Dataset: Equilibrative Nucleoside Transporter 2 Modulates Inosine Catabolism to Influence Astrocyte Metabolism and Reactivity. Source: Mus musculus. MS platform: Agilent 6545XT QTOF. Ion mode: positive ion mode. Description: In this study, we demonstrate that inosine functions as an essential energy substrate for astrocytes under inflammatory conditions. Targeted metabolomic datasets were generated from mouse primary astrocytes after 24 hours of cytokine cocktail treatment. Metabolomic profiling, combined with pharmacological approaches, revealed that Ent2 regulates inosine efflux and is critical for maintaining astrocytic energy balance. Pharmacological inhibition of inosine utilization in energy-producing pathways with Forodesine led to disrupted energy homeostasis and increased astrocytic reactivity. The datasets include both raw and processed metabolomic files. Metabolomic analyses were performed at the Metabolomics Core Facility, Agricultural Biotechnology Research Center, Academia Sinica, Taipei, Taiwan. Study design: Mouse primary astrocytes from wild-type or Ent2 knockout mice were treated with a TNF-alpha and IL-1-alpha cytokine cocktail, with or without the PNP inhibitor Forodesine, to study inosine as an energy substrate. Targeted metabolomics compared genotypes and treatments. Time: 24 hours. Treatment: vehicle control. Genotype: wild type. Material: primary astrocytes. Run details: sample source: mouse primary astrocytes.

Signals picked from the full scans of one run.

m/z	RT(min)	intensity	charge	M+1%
806.802	3.75	1.8e3	1	16
610.849	3.76	6.3e3	1	8
708.825	3.76	2.0e3	-	-
512.873	3.77	7.2e3	1	7
414.896	3.77	5.0e3	-	-
594.875	3.77	4.4e3	-	-
790.828	3.77	1.7e3	-	-
316.919	3.78	2.1e4	1	3
218.942	3.78	1.4e4	-	-
496.899	3.78	6.1e3	-	-
398.922	3.78	3.5e3	-	-
220.941	3.78	1.4e3	-	-
300.945	3.78	1.7e4	-	-
464.951	3.78	6.6e3	-	-
546.954	3.78	5.9e3	-	-
562.928	3.78	5.5e3	-	-
480.925	3.78	5.1e3	-	-
726.933	3.78	2.9e3	-	-
382.948	3.78	2.5e3	-	-
808.935	3.78	2.0e3	-	-
302.944	3.78	1.5e3	-	-
628.956	3.79	2.9e3	-	-
710.959	3.79	2.9e3	-	-
956.967	3.79	2.0e3	-	-
874.964	3.79	1.6e3	-	-
679.012	3.83	1.5e4	1	10
761.015	3.83	1.1e4	1	15
843.017	3.83	5.4e3	1	15
925.019	3.83	4.5e3	1	17
1007.022	3.83	2.9e3	1	20
268.998	3.84	9.0e4	1	3
515.007	3.84	2.2e4	1	8
433.004	3.84	1.9e4	1	6
597.009	3.84	1.2e4	1	9
351.000	3.84	3.3e3	-	-
858.990	3.84	2.9e3	1	14
940.993	3.84	2.6e3	1	24
784.974	3.84	1.7e3	-	-
1022.995	3.84	1.4e3	-	-
104.993	3.85	3.4e4	1	2
186.995	3.85	1.9e4	1	3
448.977	3.85	1.2e4	1	7
530.980	3.85	1.2e4	1	8
694.986	3.85	6.8e3	1	14
612.982	3.85	6.7e3	1	9
776.988	3.85	5.0e3	1	15
366.974	3.85	3.4e3	-	-
792.962	3.85	2.8e3	1	18
538.967	3.85	1.9e3	-	-
718.946	3.85	1.7e3	-	-
874.964	3.85	1.6e3	-	-
800.949	3.85	1.6e3	-	-
620.969	3.85	1.5e3	-	-
702.972	3.85	1.5e3	-	-
882.951	3.85	1.4e3	-	-
964.953	3.85	1.4e3	-	-
284.972	3.86	4.0e4	1	4
202.969	3.86	8.3e3	-	-
464.951	3.86	5.2e3	1	11
546.953	3.86	4.7e3	1	11
120.966	3.86	4.2e3	-	-
292.959	3.86	3.8e3	-	-
628.956	3.86	2.9e3	1	13
710.959	3.86	2.9e3	1	18
554.941	3.86	2.0e3	1	16
456.965	3.86	1.8e3	-	-
636.944	3.86	1.7e3	-	-
644.930	3.86	1.6e3	-	-
734.920	3.86	1.6e3	-	-
808.935	3.86	1.5e3	-	-
300.945	3.87	1.2e4	1	6
128.953	3.87	1.0e4	-	-
308.932	3.87	6.6e3	1	5
562.928	3.87	2.1e3	1	16
570.914	3.87	2.0e3	-	-
382.948	3.87	1.8e3	-	-
472.938	3.87	1.7e3	-	-
726.932	3.87	1.6e3	-	-
652.917	3.87	1.4e3	-	-
218.942	3.88	7.3e3	-	-
480.924	3.88	2.0e3	-	-
488.912	3.88	1.5e3	-	-
136.940	3.88	2.4e4	-	-
144.927	3.88	1.9e4	-	-
324.907	3.88	5.3e3	1	5
316.919	3.88	4.2e3	-	-
138.938	3.88	2.6e3	-	-
78.956	3.88	1.6e3	-	-
234.917	3.88	1.5e3	-	-
162.899	3.91	2.7e3	-	-
160.901	3.92	3.1e4	-	-
94.930	3.92	4.5e3	-	-
176.875	3.93	1.8e4	-	-
178.873	3.94	3.0e3	-	-
146.118	4.02	1.9e4	1	5
87.044	4.03	3.7e3	-	-
84.045	4.04	6.0e3	-	-
130.050	4.04	1.8e3	-	-
160.133	4.09	9.9e3	-	-
258.111	4.14	1.4e6	1	7
104.107	4.14	1.6e5	1	4
553.168	4.14	4.8e4	1	9
184.073	4.14	2.9e4	1	5
221.018	4.14	1.6e4	1	5
537.194	4.14	1.1e4	1	13
515.212	4.14	8.4e3	1	11
166.063	4.14	5.5e3	-	-
284.106	4.14	3.8e3	1	9
810.268	4.14	2.1e3	-	-
98.984	4.14	2.0e3	-	-
230.922	4.14	1.5e3	-	-
296.067	4.15	4.7e5	1	5
280.092	4.15	1.1e5	1	5
86.096	4.15	2.5e4	1	4
236.992	4.15	2.4e4	1	5
125.000	4.15	1.7e4	1	2
362.083	4.15	4.4e3	1	12
404.129	4.15	1.5e3	-	-
400.039	4.16	3.6e3	1	12
442.085	4.16	1.6e3	1	22
369.212	4.24	3.7e3	1	20
538.108	4.25	1.1e4	1	16
357.212	4.25	5.3e3	1	16
576.063	4.25	3.7e3	1	17
129.138	4.32	1.4e4	1	7
127.123	4.33	3.7e3	-	-
112.112	4.33	5.3e3	-	-
84.081	4.42	2.3e4	-	-
423.100	4.47	1.8e5	1	9
461.056	4.47	4.1e4	1	9
445.081	4.47	1.1e4	1	11
260.069	4.47	3.9e3	1	12
499.010	4.47	1.8e3	-	-
483.036	4.47	1.5e3	-	-
421.083	4.49	2.7e3	1	16
56.049	4.52	2.5e3	-	-
223.972	4.52	1.6e3	-	-
84.045	4.53	1.2e5	1	3
102.055	4.53	1.4e4	1	6
130.050	4.53	7.7e3	1	5
148.060	4.53	3.7e3	-	-
85.028	4.53	2.2e3	-	-
245.954	4.53	2.2e3	-	-
261.928	4.53	2.0e3	-	-
296.116	4.53	1.4e3	-	-
129.102	4.55	2.8e3	1	11
176.875	4.58	4.5e3	-	-
231.938	4.63	2.3e3	-	-
247.911	4.63	1.5e3	-	-
156.077	4.68	5.1e3	1	8
227.114	4.69	6.1e3	1	12
144.065	4.69	2.0e3	-	-
110.071	4.70	5.3e3	-	-
98.060	4.70	3.9e3	-	-
261.144	4.77	2.3e3	-	-
141.138	4.87	3.5e3	-	-
203.222	4.96	4.2e3	-	-
160.901	4.96	3.9e3	-	-
98.975	4.96	1.5e3	-	-
348.070	5.01	2.3e4	1	7
136.062	5.02	7.6e3	1	6
608.087	5.09	5.4e3	1	14
646.042	5.09	3.3e3	1	15
204.086	5.09	2.7e3	-	-
630.068	5.09	1.4e3	-	-
664.115	5.12	1.2e4	1	15
215.223	5.14	2.0e4	1	9
261.174	5.14	7.5e3	1	10
146.165	5.16	5.7e3	-	-
160.901	5.17	3.1e3	-	-
158.165	5.17	3.1e3	1	13
176.875	5.17	2.9e3	-	-
97.028	5.22	1.4e3	-	-
489.114	5.23	3.1e4	1	9
72.081	5.23	4.6e3	1	12
527.068	5.23	2.2e3	-	-
511.095	5.23	1.7e3	-	-
170.057	5.24	5.0e3	-	-
258.110	5.24	1.6e3	-	-
212.043	5.25	1.1e5	1	3
423.078	5.25	8.9e3	1	6
90.055	5.25	7.3e3	-	-
114.066	5.25	5.9e3	-	-
249.999	5.25	4.8e3	-	-
132.076	5.25	4.0e3	-	-
216.014	5.25	3.5e3	-	-
123.979	5.25	3.3e3	-	-
122.996	5.25	3.0e3	-	-
231.988	5.25	3.0e3	-	-
195.016	5.25	2.3e3	-	-
136.047	5.25	2.1e3	-	-
461.033	5.25	1.9e3	-	-
445.059	5.25	1.9e3	-	-
290.020	5.25	1.7e3	-	-
634.112	5.25	1.6e3	-	-
526.126	5.26	1.2e4	1	16
152.022	5.27	1.6e3	-	-
112.112	5.29	4.3e3	1	10
98.096	5.29	3.1e3	-	-
118.086	5.29	2.2e3	-	-
